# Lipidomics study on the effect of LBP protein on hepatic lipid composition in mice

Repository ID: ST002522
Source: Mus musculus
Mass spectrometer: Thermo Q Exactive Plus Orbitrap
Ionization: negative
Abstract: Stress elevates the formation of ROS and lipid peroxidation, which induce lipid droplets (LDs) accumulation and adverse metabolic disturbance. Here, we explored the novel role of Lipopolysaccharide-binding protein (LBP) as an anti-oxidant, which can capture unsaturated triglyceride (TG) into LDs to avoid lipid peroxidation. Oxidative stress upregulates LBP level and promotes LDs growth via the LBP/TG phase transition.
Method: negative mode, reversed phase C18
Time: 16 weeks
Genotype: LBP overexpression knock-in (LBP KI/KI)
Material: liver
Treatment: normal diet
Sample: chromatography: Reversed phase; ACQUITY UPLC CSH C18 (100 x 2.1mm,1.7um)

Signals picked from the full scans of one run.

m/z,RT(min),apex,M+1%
656.8815,12.23,1.5e5,-
556.8781,12.23,9.6e4,-
640.8372,12.23,9.2e4,-
488.8904,12.23,7.6e4,-
734.8245,12.23,6.9e4,-
252.7759,12.23,6.6e4,-
521.9101,12.23,6.2e4,-
498.8462,12.23,5.8e4,-
214.9524,12.23,5.6e4,-
594.8494,12.23,5.2e4,-
232.9130,12.23,4.6e4,-
430.8590,12.23,4.5e4,-
470.8695,12.23,4.4e4,-
260.7700,12.23,4.1e4,-
634.8873,12.23,4.0e4,-
672.7929,12.23,3.8e4,-
608.8065,12.23,3.8e4,-
682.8152,12.23,3.7e4,-
588.8216,12.26,6.7e4,-
350.1232,12.26,5.1e4,-
571.8657,12.26,5.1e4,-
394.8505,12.26,4.4e4,-
728.5563,12.28,2.8e5,46
778.5717,12.28,2.5e5,51
796.5438,12.28,8.3e4,-
624.8650,12.28,8.0e4,-
846.5594,12.28,6.6e4,-
728.8073,12.28,4.6e4,-
782.8270,12.28,4.6e4,-
864.5305,12.28,4.2e4,-
740.7797,12.28,3.7e4,-
392.8532,12.28,3.7e4,-
920.6454,12.30,2.6e5,49
458.8777,12.30,7.1e4,-
644.8471,12.30,6.3e4,-
580.8630,12.30,5.8e4,-
760.8390,12.30,5.3e4,-
537.8975,12.30,5.1e4,-
472.9138,12.30,4.5e4,-
1179.7736,12.30,4.0e4,-
444.8881,12.33,8.3e4,-
550.8592,12.33,5.6e4,-
424.9085,12.33,4.8e4,-
438.8711,12.33,4.3e4,-
589.8982,12.33,4.3e4,-
540.9008,12.33,4.2e4,-
1496.9083,12.33,3.8e4,-
712.8344,12.33,3.7e4,-
288.9344,12.35,8.3e4,-
650.7945,12.35,4.4e4,-
802.8120,12.35,3.9e4,-
860.6335,12.37,2.1e5,62
834.6190,12.37,1.7e5,-
401.1201,12.37,5.5e4,-
836.6303,12.37,4.1e4,-
1051.6026,12.39,1.4e5,-
1016.7210,12.39,9.5e4,58
1265.5915,12.39,9.2e4,-
941.6333,12.39,9.2e4,-
1010.6298,12.39,7.2e4,-
928.6199,12.39,5.3e4,-
283.2260,12.39,3.8e4,-
915.6274,12.42,2.6e5,-
983.6138,12.42,2.0e5,-
1197.6047,12.42,1.8e5,58
987.6277,12.42,1.7e5,46
1003.5998,12.42,1.6e5,-
1055.6161,12.42,1.5e5,57
797.6464,12.42,1.4e5,-
1071.5859,12.42,1.4e5,48
917.6291,12.42,1.3e5,-
1123.6030,12.42,1.2e5,-
939.5773,12.42,1.2e5,53
909.6331,12.42,1.2e5,-
985.6192,12.42,1.1e5,-
214.4175,12.42,1.0e5,-
874.6608,12.42,1.0e5,-
1139.5763,12.42,9.7e4,49
1119.5854,12.42,9.1e4,83
1191.5871,12.42,8.2e4,66
1207.5593,12.42,6.6e4,-
1007.5646,12.42,6.1e4,-
214.6686,12.42,5.9e4,-
700.4772,12.42,4.6e4,-
214.0127,12.42,4.2e4,-
262.1358,12.42,4.0e4,-
298.9999,12.42,3.9e4,-
990.7055,12.44,1.3e5,-
1187.5711,12.44,6.1e4,92
215.0236,12.44,5.6e4,-
231.1220,12.44,4.9e4,-
379.9191,12.44,4.7e4,-
203.0078,12.44,4.0e4,-
303.1426,12.44,3.9e4,-
257.9372,12.44,3.8e4,-
224.8016,12.46,2.6e5,-
1248.3008,12.46,1.5e5,-
377.2702,12.46,1.3e5,-
780.5869,12.46,9.6e4,-
493.2391,12.46,9.3e4,-
798.5587,12.46,8.6e4,-
491.3559,12.46,8.3e4,-
228.1586,12.46,5.4e4,-
460.3273,12.46,5.2e4,-
299.1843,12.46,4.9e4,-
309.1691,12.46,4.5e4,-
228.7968,12.46,4.5e4,-
250.9795,12.46,3.7e4,-
417.2830,12.46,3.7e4,-
771.6308,12.49,2.0e5,-
961.6122,12.49,2.0e5,57
1171.5896,12.49,1.9e5,61
1113.5599,12.49,1.8e5,41
916.6302,12.49,1.6e5,-
913.5618,12.49,1.6e5,-
207.9137,12.49,1.6e5,-
883.6170,12.49,1.5e5,40
1025.5893,12.49,1.5e5,56
1045.5723,12.49,1.3e5,66
683.5241,12.49,1.1e5,-
1093.5750,12.49,1.0e5,-
973.5861,12.49,9.1e4,95
1233.5589,12.49,8.8e4,51
1052.6039,12.49,8.6e4,78
208.1646,12.49,8.4e4,-
910.6430,12.49,7.9e4,-
344.1331,12.49,7.5e4,-
236.1035,12.49,7.1e4,-
239.0578,12.49,6.5e4,-
213.0134,12.49,6.2e4,-
225.9581,12.49,5.6e4,-
221.1528,12.49,5.2e4,-
1013.6219,12.49,4.8e4,-
691.5332,12.49,4.6e4,-
506.3322,12.49,4.6e4,-
293.2103,12.49,4.5e4,-
231.0028,12.49,4.4e4,-
380.2691,12.49,4.2e4,-
658.3956,12.49,4.2e4,-
233.9285,12.49,4.2e4,-
234.1560,12.49,3.9e4,-
957.6012,12.51,2.3e5,58
977.5843,12.51,2.0e5,42
1029.5996,12.51,1.8e5,60
1165.5733,12.51,1.6e5,36
1097.5854,12.51,1.5e5,52
984.6169,12.51,1.3e5,-
1239.5774,12.51,1.3e5,46
1181.5465,12.51,1.0e5,-
870.6634,12.51,8.3e4,-
1249.5341,12.51,7.9e4,-
945.6352,12.51,7.5e4,-
981.5493,12.51,7.0e4,-
361.1611,12.51,6.8e4,-
1041.5713,12.51,6.2e4,-
805.6186,12.51,6.0e4,-
271.0055,12.51,4.3e4,-
292.0425,12.51,4.3e4,-
284.1930,12.51,4.1e4,-
311.1843,12.51,3.9e4,-
327.2519,12.51,3.9e4,-
231.8691,12.51,3.8e4,-
225.1476,12.51,3.7e4,-
225.0748,12.51,3.7e4,-
258.9140,12.53,1.7e5,-
1161.5610,12.53,7.3e4,-
215.0647,12.53,6.4e4,-
331.1739,12.53,4.1e4,-
295.1529,12.53,3.8e4,-
301.5439,12.56,1.3e5,-
472.3329,12.56,5.2e4,-
253.1790,12.56,5.0e4,-
266.0190,12.56,4.4e4,-
230.0471,12.56,3.9e4,-
844.6458,12.58,2.0e5,50
249.8060,12.58,4.4e4,-
763.6059,12.63,1.3e5,-
506.8583,12.63,4.4e4,-
574.8468,12.63,4.0e4,-
658.8068,12.63,3.7e4,-
522.8309,12.65,4.2e4,-
886.6490,12.70,9.6e4,-
756.5874,12.70,8.0e4,-
594.8398,12.70,4.0e4,-
772.5820,12.72,2.7e5,46
840.5690,12.72,7.6e4,64
586.6854,12.72,6.3e4,-
654.5564,12.74,2.7e5,57
660.8205,12.74,7.4e4,-
482.8723,12.74,4.3e4,-
1179.7744,12.74,4.3e4,-
770.7953,12.74,3.7e4,-
728.8083,12.76,4.8e4,-
798.5974,12.76,4.7e4,-
443.8280,12.76,4.5e4,-
614.8249,12.76,4.2e4,-
540.9009,12.76,3.7e4,-
576.8598,12.79,8.8e4,-
587.6871,12.79,4.3e4,-
730.8198,12.79,4.3e4,-
